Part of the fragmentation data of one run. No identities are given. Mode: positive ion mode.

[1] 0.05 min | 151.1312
{"mzs": [151.1338,137.0835,136.1107,135.1042,134.8788,134.1217,134.0957,132.0051,120.0797,110.0063,106.0678,105.0577,94.0626,93.0673],
 "intensities": [46.21,4.94,7.61,100.00,6.41,8.15,50.37,5.34,6.28,7.75,6.54,8.68,8.01,6.41]}

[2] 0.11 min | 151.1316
{"mzs": [151.1304,149.1182,148.1181,137.1113,136.1080,135.1044,134.0965,132.9670,132.0008,128.0180,122.0977,121.0878,120.0807,119.0759,118.0660,117.0540,115.0558,110.9748,106.0718,96.0689,92.0601,91.0546],
 "intensities": [25.87,2.07,2.27,2.35,16.00,100.00,39.88,2.19,2.15,2.71,4.30,2.03,13.81,2.35,4.22,2.63,2.71,2.07,2.03,2.11,2.07,2.07]}

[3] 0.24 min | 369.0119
{"mzs": [355.9512,350.0062,349.0053,340.0035,328.0662,326.2268,324.7941,321.2102,308.0262,302.9547,292.9856,292.8459,279.9240,258.9649,253.0960,251.0908,233.0286,188.9548,185.9575,125.1340,123.1163,107.0826],
 "intensities": [67.38,75.78,57.91,77.88,67.38,68.41,52.64,100.00,51.56,76.86,50.54,57.91,69.48,58.94,58.94,70.51,55.81,60.01,56.84,85.25,67.38,61.04]}

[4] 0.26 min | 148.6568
{"mzs": [140.1461,140.0020,136.9271,136.1064,135.1041,134.0965,132.0033,131.0871,130.0869,127.0358,126.1267,125.0138,120.0824,112.0107,110.0124,108.0796,107.0696,104.0076,103.0558,102.0863,98.9772,61.9823],
 "intensities": [4.66,3.87,4.59,13.62,100.00,48.32,13.62,4.52,43.24,3.66,3.58,6.16,8.60,4.80,4.87,4.73,4.66,4.01,3.73,4.87,4.16,3.51]}

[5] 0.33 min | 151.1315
{"mzs": [151.1306,146.9986,139.0346,136.1071,136.0088,135.1042,135.0293,134.1284,134.0958,133.0863,130.9984,122.0996,120.0815,118.0659,117.0598,111.0334,107.0731,106.0659,100.9893,98.9755,94.0663,91.0526],
 "intensities": [32.57,4.54,4.21,17.44,4.14,100.00,8.75,5.00,67.61,6.38,4.61,7.11,28.35,5.13,4.80,4.14,4.41,4.48,4.87,4.21,4.21,4.08]}

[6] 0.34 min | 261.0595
{"mzs": [261.0588,259.0469,247.0222,229.0300,218.9390,217.9419,216.0539,213.1211,203.0388,201.0339,184.0275,183.9168,181.1286,173.0096,170.9712,169.0095,155.9813,146.0037,136.0064,135.0010,130.9619,128.9834],
 "intensities": [100.00,10.52,10.17,17.76,11.04,9.48,12.59,9.83,9.66,9.31,9.66,10.17,10.00,10.00,9.48,10.17,10.17,11.90,10.86,10.52,10.00,9.31]}

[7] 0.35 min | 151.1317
{"mzs": [151.1296,149.0178,148.1108,148.0646,137.1064,136.1087,135.1791,135.1041,135.0317,134.0959,134.0430,134.0062,132.0779,122.0938,120.0801,120.0179,116.9914,110.9788,110.0916,110.0144,105.0513,104.0156],
 "intensities": [15.49,3.55,3.55,4.04,3.27,9.92,3.44,100.00,6.92,28.09,3.49,2.89,2.95,2.67,5.12,3.49,2.89,5.45,2.73,3.49,2.56,2.89]}

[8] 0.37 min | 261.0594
{"mzs": [261.0566,259.0421,237.0620,235.1190,229.0282,219.0214,215.1800,212.0287,191.0175,174.9889,173.0111,172.9938,171.0570,164.1039,160.0400,152.9868,147.0274,146.9969,146.9116,134.0176,129.9820,110.9852],
 "intensities": [100.00,9.17,5.95,7.09,34.30,5.86,6.14,6.24,5.95,6.43,5.76,7.18,5.76,6.05,5.76,5.95,5.95,5.86,8.03,7.09,7.65,5.86]}

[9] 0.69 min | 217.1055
{"mzs": [217.1031,215.0488,211.2079,211.1009,203.8912,194.9796,189.0560,183.0182,181.0724,177.1147,177.0033,174.9878,170.9842,163.1493,157.0431,153.0632,150.9457,149.0154,133.0633,131.0025,126.0395,125.9848],
 "intensities": [100.00,8.91,10.10,8.56,8.91,10.61,9.59,8.56,9.76,8.73,8.05,8.56,12.33,9.93,9.76,8.39,8.22,9.76,9.08,8.56,10.61,8.91]}

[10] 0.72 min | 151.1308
{"mzs": [151.1323,149.1127,144.1006,142.1601,136.1527,136.1019,135.1035,134.0955,133.0014,132.0803,132.0037,127.9594,122.0919,121.0865,120.0799,120.0594,117.0690,111.0103,110.0061,107.0846,106.0656,93.0691],
 "intensities": [23.18,6.23,4.29,4.72,4.61,8.37,100.00,43.79,5.37,5.26,11.06,5.37,5.26,6.12,19.00,5.58,5.04,4.83,9.66,5.47,6.98,6.01]}

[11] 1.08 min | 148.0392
{"mzs": [144.0552,144.0027,135.1034,134.0956,132.0028,128.9507,126.9617,124.0165,120.0843,113.9674,106.0594,106.0020],
 "intensities": [4.97,9.61,100.00,25.32,18.43,7.37,4.65,14.10,20.51,8.50,8.01,5.93]}

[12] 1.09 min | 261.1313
{"mzs": [261.1311,259.2404,256.9511,251.0958,243.0781,237.0407,222.1072,220.9390,220.0152,219.1099,216.9207,208.0326,198.9400,179.9601,174.1371,172.9861,164.9438,160.9932,154.1214,132.8981,122.0806,113.0874],
 "intensities": [100.00,10.83,14.59,8.33,11.88,8.96,7.71,17.71,7.09,9.58,12.50,14.38,12.29,12.50,7.50,13.33,8.75,7.71,8.75,12.92,13.12,14.38]}

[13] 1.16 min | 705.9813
{"mzs": [705.9785,686.9730,660.8885,645.0487,645.0045,644.0068,643.9006,634.8325,623.0090,619.9726,617.9574,612.8673,602.0225,582.0085,522.0170,484.8008,476.0113,470.9619,419.2958,406.9947,402.9696,231.9059],
 "intensities": [32.93,15.30,11.29,16.94,25.17,100.00,12.94,11.53,11.53,14.36,14.82,12.71,16.00,17.41,12.94,14.12,11.77,12.00,14.36,12.47,12.47,11.53]}

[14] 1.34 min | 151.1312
{"mzs": [151.1300,142.9823,137.0180,136.1047,136.0761,135.1035,134.9409,134.0963,131.9998,131.0325,122.0147,120.0791,118.0659,115.9605,113.9568,110.9789,110.0093,109.0085,108.9026,107.0702,105.0596,104.0076],
 "intensities": [25.20,2.63,4.77,12.94,5.06,100.00,6.52,35.40,9.63,6.03,4.38,5.45,4.09,7.29,3.79,4.38,4.28,6.62,3.79,3.31,6.91,4.77]}

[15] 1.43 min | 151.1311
{"mzs": [151.1324,136.1076,135.1468,135.1040,134.1537,134.0952,133.0955,132.0026,130.9984,128.9846,122.0630,121.0843,120.9661,120.0801,110.9768,109.9790,107.0723,106.9899,103.0558,91.0545],
 "intensities": [13.03,8.86,6.20,100.00,3.55,45.66,4.43,5.50,6.65,5.23,5.05,6.56,4.08,5.32,3.99,5.14,4.79,6.29,5.94,5.59]}

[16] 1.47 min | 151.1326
{"mzs": [151.1319,137.1064,136.1101,135.1033,134.1214,134.0943,133.8933,133.0064,132.0037,128.0201,124.0167,122.0916,122.0168,121.0821,120.0812,118.9628,116.9335,115.1325,112.9541,108.0775,90.9785,90.9045],
 "intensities": [43.36,8.61,24.63,100.00,13.16,40.83,8.26,21.09,19.57,8.61,10.63,8.10,8.10,11.81,18.73,11.64,10.29,5.40,9.28,9.95,7.26,8.61]}

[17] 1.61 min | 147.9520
{"mzs": [144.8445,136.9434,136.1086,135.1034,134.0958,132.0688,132.0048,124.0145,120.0808,108.0817,106.0061,104.0096],
 "intensities": [14.03,10.07,19.07,100.00,70.51,16.19,26.61,26.61,21.23,18.35,43.16,8.28]}

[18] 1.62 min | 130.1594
{"mzs": [130.1584,128.9428],
 "intensities": [100.00,6.87]}

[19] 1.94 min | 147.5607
{"mzs": [145.0578,135.1043,134.0954,132.0048,124.0832,116.9699,110.9725,106.0041],
 "intensities": [43.63,100.00,96.97,41.82,29.69,26.05,27.27,16.37]}

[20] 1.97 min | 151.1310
{"mzs": [151.1304,149.0446,149.0179,139.0616,136.1051,135.1038,135.0473,135.0010,134.0952,132.0014,123.1030,120.0803,119.0693,118.0659,117.0668,93.0691,81.9417],
 "intensities": [38.01,8.80,10.40,8.40,17.41,100.00,9.40,8.80,42.22,31.60,4.60,27.01,9.60,12.60,12.00,9.60,12.00]}

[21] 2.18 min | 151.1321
{"mzs": [151.1284,142.9561,136.1068,136.0436,135.1033,134.9368,134.0948,132.0053,128.0204,124.0145,122.0928,121.0843,120.0795,120.0463,119.0714,117.0539,106.8459,105.8894,96.0786,94.0682,91.0602,58.9570],
 "intensities": [13.97,5.21,9.44,2.75,100.00,3.54,25.57,10.43,5.60,5.02,4.52,5.41,20.94,3.54,4.23,3.93,3.15,4.13,4.92,4.03,6.59,6.59]}

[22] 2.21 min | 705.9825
{"mzs": [705.9802,698.9963,683.9924,666.9754,645.0064,644.0073,622.0404,622.0059,616.9584,602.0296,542.9852,542.6838,536.9363,499.1512,451.2703,435.8256,405.1338,379.9722,350.9601,344.0854,320.9642,261.9616],
 "intensities": [29.10,8.79,11.13,8.79,9.18,100.00,8.79,10.94,9.96,12.11,11.33,8.79,9.57,12.50,8.59,12.11,9.18,10.16,13.67,12.11,10.55,13.09]}

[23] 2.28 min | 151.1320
{"mzs": [149.0227,136.1055,135.1041,134.9455,134.0958,132.0031,130.9642,126.0194,122.0916,121.0799,120.0843,119.0823,103.0538],
 "intensities": [12.65,20.04,100.00,5.25,36.19,30.15,6.23,11.67,10.12,6.23,15.18,11.86,9.73]}

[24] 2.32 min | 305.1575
{"mzs": [305.1567,303.2319,303.1903,294.1040,290.9521,289.0643,287.0141,269.2233,263.9075,263.8590,259.2084,246.9066,233.1593,216.9325,211.2021,205.0096,204.8615,203.9083,203.0737,202.8497,138.8973,119.0910],
 "intensities": [100.00,8.37,7.46,14.26,11.99,15.61,14.48,8.37,13.12,12.22,14.71,9.05,12.45,9.28,14.93,10.18,14.03,9.95,13.35,10.86,12.45,11.77]}

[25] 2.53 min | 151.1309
{"mzs": [151.1298,149.1112,136.1124,135.1034,134.9917,134.0970,132.0016,122.0982,120.0833,118.0032,107.0661,105.0595,103.0518],
 "intensities": [27.50,7.09,4.56,100.00,5.04,19.33,17.42,7.92,5.04,5.64,4.80,7.44,5.88]}

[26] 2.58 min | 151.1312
{"mzs": [151.1318,137.1111,136.1782,136.1096,135.1027,134.0956,131.9956,131.0029,128.0190,122.0957,120.0781,119.0736,116.9290,106.0635,92.0466],
 "intensities": [48.20,16.52,6.89,47.10,100.00,35.81,13.49,17.90,15.97,18.18,28.91,12.39,7.44,15.42,12.39]}

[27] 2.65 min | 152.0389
{"mzs": [150.1270,137.1134,136.1090,135.1031,135.0749,134.9362,134.1299,134.0952,133.0885,132.0025,130.0139,126.0551,120.0825,117.0625,116.0505,110.0096,109.0147,91.0583],
 "intensities": [100.00,9.31,18.20,62.50,9.03,4.51,7.20,46.41,6.63,12.13,8.61,8.89,12.13,4.79,9.31,15.52,8.89,10.02]}

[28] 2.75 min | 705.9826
{"mzs": [705.9825,703.0220,685.9873,667.9934,648.7475,645.0656,645.0207,644.0100,622.0233,603.0335,599.2665,588.5673,567.4247,556.9351,545.0462,528.9559,516.0230,488.9197,475.9939,456.0150,440.4286,425.8619],
 "intensities": [53.96,13.99,14.58,18.66,14.28,24.78,20.12,100.00,23.90,15.75,14.28,17.20,25.37,16.04,18.66,17.20,17.49,15.16,16.32,15.16,16.91,15.16]}

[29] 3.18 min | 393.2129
{"mzs": [393.2082,368.9046,360.2635,360.0051,353.9678,351.0032,349.0056,348.4331,348.2065,338.9945,330.9926,330.0049,313.9540,310.9919,310.0135,232.9649,229.9281,188.9849,149.0223,140.1480,135.0010,127.9886],
 "intensities": [100.00,7.81,6.04,6.66,6.04,6.04,11.65,6.56,6.87,9.57,6.56,6.97,6.04,6.45,7.07,6.76,6.14,7.50,7.07,6.87,6.45,7.07]}

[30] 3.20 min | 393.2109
{"mzs": [393.2084,391.1049,374.0098,369.0269,360.0053,356.6838,356.0529,355.9700,343.1188,331.1736,330.9129,329.0041,311.2059,307.9652,246.9816,211.9635,199.1506,177.0035,149.0216,113.0091,107.9637,103.0073],
 "intensities": [100.00,3.59,4.42,3.94,4.70,3.73,4.01,3.59,3.38,3.52,3.87,3.45,4.01,5.32,3.87,3.80,4.56,3.38,3.59,3.45,4.76,4.21]}

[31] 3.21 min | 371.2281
{"mzs": [362.8594,361.0155,358.0118,349.0132,340.1393,331.9432,330.9882,330.0012,313.9380,288.9476,287.9383,286.9365,277.9463,270.9338,262.0421,245.9412,243.9446,229.9160,155.0022,147.1265,138.0542,130.9994],
 "intensities": [74.46,66.65,84.42,77.78,81.10,100.00,67.77,88.87,93.31,88.87,67.77,64.45,78.91,68.90,67.77,64.45,68.90,96.68,72.22,75.54,72.22,70.02]}

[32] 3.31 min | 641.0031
{"mzs": [641.0027,633.0087,623.0339,622.0195,616.0691,602.0127,592.4218,581.9994,540.1001,539.9984,518.0098,506.2058,502.4337,453.9548,450.5520,433.2328,417.8952,337.2716,327.9943,327.2306,309.8804,230.8616],
 "intensities": [100.00,31.84,33.52,27.93,34.08,67.58,25.15,34.64,26.25,24.58,37.43,26.25,34.08,26.81,32.96,41.33,31.27,30.18,35.74,43.02,27.93,26.81]}

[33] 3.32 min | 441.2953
{"mzs": [429.7437,420.1383,409.0530,399.2549,370.0945,354.6984,353.9679,352.1879,295.2349,280.9673,252.1346,251.1320,243.0224,234.1264,233.1253,213.1212,211.1415,196.9828,176.9374,141.9538,140.9100,128.9835],
 "intensities": [8.62,8.21,6.70,6.98,6.98,8.75,7.39,6.84,9.17,7.25,7.66,17.10,7.11,14.50,100.00,8.48,8.89,7.11,7.93,7.93,7.93,7.66]}

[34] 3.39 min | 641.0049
{"mzs": [640.9992,636.0464,627.5773,612.4337,602.0333,582.9846,573.9380,562.0103,543.9920,521.9987,519.8139,518.9068,518.0050,514.9927,510.0996,495.9859,421.9160,408.9200,350.9116,332.9543,252.9283,189.0424],
 "intensities": [100.00,14.58,14.90,12.92,17.88,21.19,13.57,18.87,17.55,16.88,12.59,12.59,12.92,16.88,23.18,16.55,15.23,14.23,16.22,13.57,13.24,12.59]}

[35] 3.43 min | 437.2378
{"mzs": [437.2341,425.0533,404.9696,404.1690,401.0144,396.7932,371.0522,327.9258,313.1646,313.0062,309.2430,304.0400,290.9487,285.9463,263.9593,255.0820,239.0274,230.2783,220.8604,207.0607,206.9233,131.0849],
 "intensities": [100.00,3.75,4.73,3.75,5.18,5.45,3.84,4.20,3.75,5.09,4.91,4.73,6.16,6.16,4.91,4.38,4.02,3.93,5.45,4.64,4.55,5.18]}

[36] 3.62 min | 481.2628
{"mzs": [481.2599,443.0724,441.2844,417.2567,398.8693,392.9098,370.8913,357.9969,357.8878,329.9326,313.2147,310.8270,303.0414,288.0772,279.9507,276.9420,249.0471,236.9581,210.0296,174.9838,170.9973,134.9941],
 "intensities": [100.00,5.00,3.80,5.35,4.40,4.75,3.80,4.49,5.52,4.83,5.00,4.66,5.00,4.57,5.09,4.83,4.06,5.00,6.04,4.23,4.49,4.83]}

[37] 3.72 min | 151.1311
{"mzs": [151.1324,148.1147,136.1079,135.1044,134.9433,134.0955,132.0758,132.0017,131.0007,127.9842,124.0234,121.0866,120.0791,112.0107,106.0677,97.1016,91.0546],
 "intensities": [36.04,9.47,20.00,100.00,8.40,78.45,5.50,13.74,6.26,9.16,8.40,6.41,22.44,7.02,8.70,9.16,7.94]}

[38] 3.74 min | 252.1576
{"mzs": [252.1559,237.0838,232.9224,229.0629,229.0388,224.9549,217.8246,204.9100,204.0249,198.9598,193.9861,179.0722,176.9904,165.9858,164.9950,159.0096,147.0976,142.0605,140.9242,134.9895],
 "intensities": [100.00,7.79,5.94,6.12,6.49,9.28,8.91,7.98,8.91,10.58,8.35,9.46,9.09,12.61,7.42,8.91,9.09,11.13,9.28,9.46]}

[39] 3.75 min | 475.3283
{"mzs": [475.3229,457.3023,444.9805,417.4478,393.0755,355.0171,339.2262,310.0521,283.0494,279.1256,244.1282,240.9420,239.1105,238.9782,234.1207,230.0670,227.9167,225.0594,194.9713,175.9804,154.0720,141.0518],
 "intensities": [100.00,8.75,9.92,9.73,11.29,11.09,10.50,9.92,9.14,9.73,11.29,11.68,8.75,8.75,9.53,10.31,9.14,8.75,9.14,10.31,9.14,13.82]}

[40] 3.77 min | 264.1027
{"mzs": [264.1003,247.7329,245.1265,242.1082,228.0819,227.0102,226.0487,217.1289,201.1469,199.0652,199.0412,197.1057,192.0643,174.8996,172.1077,156.0446,150.0327,138.0402,130.0625,120.0202,98.0629,76.0021],
 "intensities": [100.00,8.83,11.69,10.70,14.67,7.21,7.09,7.84,9.08,7.34,7.84,8.33,7.71,7.46,11.32,9.45,7.46,8.70,9.08,8.09,7.46,9.58]}

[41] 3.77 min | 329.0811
{"mzs": [329.0814,320.0899,319.0936,302.0858,301.0840,285.2694,285.1056,284.0794,283.0780,274.0762,268.1181,264.1058,245.1273,231.0460,205.0182,195.0443,171.0598,169.0044,159.0121,152.0677,136.0065,105.9980],
 "intensities": [63.04,11.32,55.66,15.66,80.37,12.26,14.72,10.57,100.00,19.06,10.38,12.07,10.75,11.51,10.38,12.83,10.75,10.19,18.30,13.77,12.26,10.00]}

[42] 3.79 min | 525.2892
{"mzs": [525.2878,483.0234,480.5684,458.9464,436.7984,431.0608,425.0164,411.0922,333.1142,317.0578,315.8930,315.1047,301.0837,285.0619,283.0795,282.0525,279.0291,276.1047,259.9459,220.0980,185.1118,132.0757],
 "intensities": [100.00,12.12,12.12,7.92,11.89,10.72,10.49,15.61,10.96,10.02,10.25,8.62,10.49,11.19,8.62,11.66,13.28,13.76,10.25,8.39,9.56,11.89]}

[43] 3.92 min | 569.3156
{"mzs": [569.3118,562.1750,544.2708,531.9631,502.4025,495.1223,492.9150,478.2285,475.9854,475.8856,440.9176,422.4110,407.1313,391.2075,374.0408,367.1562,354.0279,341.2305,331.8409,253.0867,239.9545,190.0700],
 "intensities": [100.00,4.26,4.35,4.26,5.93,5.28,5.47,4.73,3.71,4.17,5.37,3.52,4.54,4.26,3.61,5.28,6.49,4.08,4.73,3.61,6.76,3.99]}

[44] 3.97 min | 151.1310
{"mzs": [151.1306,136.9668,136.1040,135.1042,134.0956,133.9901,132.0039,129.0196,128.0472,123.1009,122.0926,120.0782,119.0769,110.9705,108.0838,102.9488,90.8989,54.9519],
 "intensities": [26.09,4.07,22.00,100.00,53.16,3.85,4.07,6.71,6.05,6.93,6.27,11.67,7.81,3.52,3.41,4.62,3.52,6.82]}

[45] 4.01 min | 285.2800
{"mzs": [264.0725,259.1315,245.8820,241.0038,235.0869,231.1035,222.9416,221.0320,216.0599,199.0861,193.9971,170.0629,165.0027,149.1345,146.0567,143.0633,132.0803,131.0663,130.0647,128.0472,119.0867,109.1083],
 "intensities": [9.83,9.83,11.32,11.87,10.02,15.21,8.72,12.43,11.13,9.28,11.13,11.32,8.91,9.65,9.28,9.28,10.21,14.28,100.00,9.83,12.61,13.73]}

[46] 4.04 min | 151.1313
{"mzs": [151.1297,138.0870,137.1508,137.0947,136.1066,135.1037,134.9340,134.0951,133.0082,132.0021,128.0607,122.0982,121.0865,120.0804,119.0734,118.0313,115.0600,110.0082,107.0702,106.0676],
 "intensities": [22.23,2.70,4.50,4.14,13.50,100.00,4.41,35.55,3.51,5.67,4.41,4.05,4.23,18.35,3.96,4.50,4.32,2.79,5.67,4.32]}

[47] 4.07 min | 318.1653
{"mzs": [318.1626,315.6560,312.9674,312.9322,303.1799,298.1898,283.2067,273.9428,271.2026,266.2502,251.0423,236.7314,231.0188,230.8827,216.0598,203.8884,184.9710,182.1613,172.0712,130.0797,105.0310],
 "intensities": [100.00,13.88,7.42,10.28,9.09,10.53,12.92,9.57,12.20,9.33,10.77,5.50,9.81,8.61,15.55,9.57,12.92,12.68,8.61,12.20,11.00]}

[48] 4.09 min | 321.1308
{"mzs": [321.1286,318.6757,305.0923,299.8900,299.0978,294.0890,291.1456,273.9428,270.9830,261.0380,259.0834,257.1618,242.0708,228.9273,216.0950,207.0578,204.0277,198.9345,149.0592,119.0519,111.0418,107.9658],
 "intensities": [100.00,7.56,8.54,8.54,7.23,9.52,7.06,9.52,7.39,10.02,7.71,10.84,9.85,6.90,7.06,8.21,6.73,9.20,8.37,10.35,8.87,7.56]}

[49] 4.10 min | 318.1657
{"mzs": [315.6560,301.0871,299.1391,288.8579,258.9809,258.9521,251.0833,248.9874,246.9879,203.9197,191.0974,190.9324,188.9193,187.0556,184.0534,175.0417,170.0617,156.8885,133.1001,130.0661,109.0979,107.9638],
 "intensities": [85.30,77.93,76.46,100.00,83.84,66.16,61.77,69.14,85.30,76.46,91.16,79.39,73.54,60.30,72.07,66.16,60.30,60.30,72.07,75.00,73.54,85.30]}

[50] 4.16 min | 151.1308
{"mzs": [151.1306,149.1151,146.0302,145.9220,136.1063,135.1047,134.9433,134.0956,134.0063,133.0863,132.0014,130.0661,122.0990,122.0829,121.0866,120.0790,119.0737,118.0703,116.9355,107.0826,91.0508],
 "intensities": [32.70,7.26,5.73,6.15,19.27,100.00,6.43,47.35,8.52,6.15,9.22,6.43,10.48,4.05,7.54,6.43,8.66,9.08,8.10,9.08,8.80]}

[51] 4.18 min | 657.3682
{"mzs": [657.3671,654.4324,654.2441,641.0233,622.0309,586.8740,581.3810,574.9305,561.2505,554.2427,552.9644,548.9936,524.0197,495.3392,485.8488,461.9230,436.0833,394.9005,373.8984,330.9565,197.9729,107.9617],
 "intensities": [100.00,5.94,5.08,7.57,5.84,5.84,6.49,8.33,5.40,6.16,5.08,6.38,6.16,6.81,5.30,6.59,5.73,5.94,5.30,6.59,7.46,4.76]}

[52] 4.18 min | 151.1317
{"mzs": [151.1302,138.0940,137.1835,137.0227,136.1065,135.1039,134.0961,132.0803,132.0055,130.0208,124.0123,121.0822,120.0807,119.0889,119.0737,115.0515,110.0040,109.1021,107.9845,107.0806],
 "intensities": [29.62,4.07,2.92,4.69,13.18,100.00,31.85,3.63,5.66,3.10,2.92,5.22,8.05,5.22,4.69,5.75,4.86,5.31,2.48,4.69]}

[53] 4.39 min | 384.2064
{"mzs": [384.2025,382.2002,381.6913,361.0323,361.0005,332.3445,331.2107,331.0162,315.9213,314.9599,313.2017,300.9283,295.1898,294.9955,290.0024,288.9696,254.1405,250.0154,210.9217,201.0171,155.0667,99.9680],
 "intensities": [100.00,15.80,9.28,10.14,10.44,8.12,8.84,8.12,9.28,8.40,11.60,10.44,8.12,8.55,7.82,8.70,11.74,8.26,7.97,8.98,7.97,8.70]}

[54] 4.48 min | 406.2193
{"mzs": [406.2182,387.1440,376.0102,368.0070,366.9464,342.2385,299.2081,294.9751,294.1553,289.1505,284.0078,214.8797,213.9617,208.9580,163.0681,155.0791,135.0034,133.9786,128.9903,127.9616,111.0376,98.9736],
 "intensities": [100.00,7.51,6.74,6.41,6.41,6.30,5.30,7.29,5.52,5.97,7.95,5.86,7.07,7.29,5.97,6.74,5.97,6.30,7.40,5.64,6.74,7.73]}

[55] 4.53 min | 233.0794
{"mzs": [233.0783,230.1515,208.9091,196.1179,195.9758,194.9352,193.9999,192.9357,185.0008,174.9865,173.0856,167.1082,166.1115,165.0078,164.0021,160.9832,157.0157,131.0007,128.9857,128.0066,122.9486,118.0659],
 "intensities": [100.00,5.83,5.30,3.45,10.88,7.43,14.06,6.50,3.71,5.97,8.36,5.44,7.69,12.07,6.90,7.43,5.17,5.30,6.90,7.29,6.63,9.28]}

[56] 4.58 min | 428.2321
{"mzs": [428.2279,426.1278,425.2134,417.7325,417.0697,407.4808,407.0630,398.2173,397.9954,395.1260,352.8605,330.1713,290.9250,276.9917,276.9487,272.9195,233.0743,228.8430,212.0476,210.1161,193.9999,177.1069],
 "intensities": [100.00,9.23,11.24,11.07,9.06,10.06,9.39,8.72,11.41,8.39,8.22,10.74,9.06,8.22,9.90,8.56,8.39,10.57,10.24,9.90,8.72,8.22]}

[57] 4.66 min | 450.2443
{"mzs": [450.2429,447.8315,447.7304,447.2295,439.2436,433.0963,426.9965,417.0210,359.2634,357.9368,350.8559,342.2445,341.2302,323.2217,298.1694,258.8914,235.8658,229.1563,189.0381,177.1096,144.0768,131.0007],
 "intensities": [100.00,10.24,10.43,10.63,9.84,11.42,9.64,9.64,9.06,12.99,13.18,8.47,11.22,25.00,11.42,9.45,11.02,11.22,10.83,11.02,11.42,10.83]}

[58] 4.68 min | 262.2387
{"mzs": [262.2369,244.2248,235.0870,229.1593,225.9320,219.2249,201.2034,200.1994,200.1687,196.1653,182.9385,182.1802,182.0540,179.9655,178.9977,172.0764,170.1033,157.0133,155.0469,129.0762,120.0900,48.9246],
 "intensities": [100.00,6.12,7.39,8.12,5.38,5.70,9.07,26.27,5.59,6.01,6.43,5.70,6.01,7.07,6.75,6.85,5.59,5.59,7.49,6.33,6.96,7.07]}

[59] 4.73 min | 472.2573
{"mzs": [472.2545,470.6989,470.2456,469.7365,469.2665,429.1007,425.0496,414.0070,359.2484,341.2343,340.9403,327.2092,313.2072,282.0962,281.0175,269.9785,267.0077,256.1227,230.9434,188.1024,184.0736,177.1096],
 "intensities": [100.00,13.32,11.79,10.92,12.88,15.06,11.79,11.35,10.70,11.13,11.57,10.70,11.13,11.79,14.20,11.79,10.70,13.54,10.70,12.45,11.57,21.84]}

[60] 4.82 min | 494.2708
{"mzs": [494.2693,483.3080,473.5715,473.0680,468.8225,453.0777,435.8675,426.0964,390.0766,382.9772,381.9575,372.1266,330.1823,327.2308,272.1410,251.0929,200.1294,188.1406,183.0355,181.0940,167.9945,132.0827],
 "intensities": [100.00,15.60,23.50,11.75,11.54,12.82,12.61,14.75,14.32,13.04,12.82,12.18,12.82,12.39,12.82,11.75,11.11,13.46,13.24,12.82,13.46,12.18]}

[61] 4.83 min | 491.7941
{"mzs": [473.1632,471.2517,469.2535,466.4039,459.2068,441.9966,420.2094,405.8636,369.4518,355.9253,347.9655,322.9678,315.0095,313.1191,270.9996,251.0835,249.9998,218.0979,211.9985,200.9016,193.9973,111.0397],
 "intensities": [45.09,50.98,67.63,56.88,100.00,54.88,53.91,56.88,51.95,63.72,52.93,54.88,58.84,54.88,60.79,45.09,58.84,50.98,50.00,58.84,62.74,73.54]}

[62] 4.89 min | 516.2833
{"mzs": [516.2808,514.7674,514.0091,513.7655,513.2733,505.4854,473.1891,462.0986,453.8826,419.2268,377.8380,375.9178,360.1316,358.4416,329.1452,286.9705,284.1187,244.0288,214.9148,168.0022,166.9411,147.1194],
 "intensities": [100.00,9.09,9.44,8.92,11.89,11.71,8.74,8.92,12.06,10.49,10.31,10.31,9.97,8.92,9.44,10.14,8.57,10.84,8.57,11.54,9.44,8.74]}

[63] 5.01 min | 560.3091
{"mzs": [560.3047,557.8202,539.9802,505.3020,501.8096,494.0691,410.9012,396.8974,394.9008,390.9052,367.0572,317.9659,301.9824,281.8188,259.1157,255.9029,247.9277,189.0398,183.1002,181.0887,177.1149,173.0726],
 "intensities": [100.00,13.49,13.71,15.05,13.93,12.36,14.16,24.50,11.69,26.73,11.24,11.69,11.91,11.69,15.05,11.91,19.56,11.69,14.61,16.63,15.28,12.59]}

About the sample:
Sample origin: Streptococcus sobrinus
Instrument: maXis
Preparation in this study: Biofilm ethyl acetate extraction, then acetonitrile/methanol; UHPLC Kinetex C18 with maXis qTOF, positive ESI, m/z 100-2000, data-dependent MS/MS.
Material: biofilm extract
Title: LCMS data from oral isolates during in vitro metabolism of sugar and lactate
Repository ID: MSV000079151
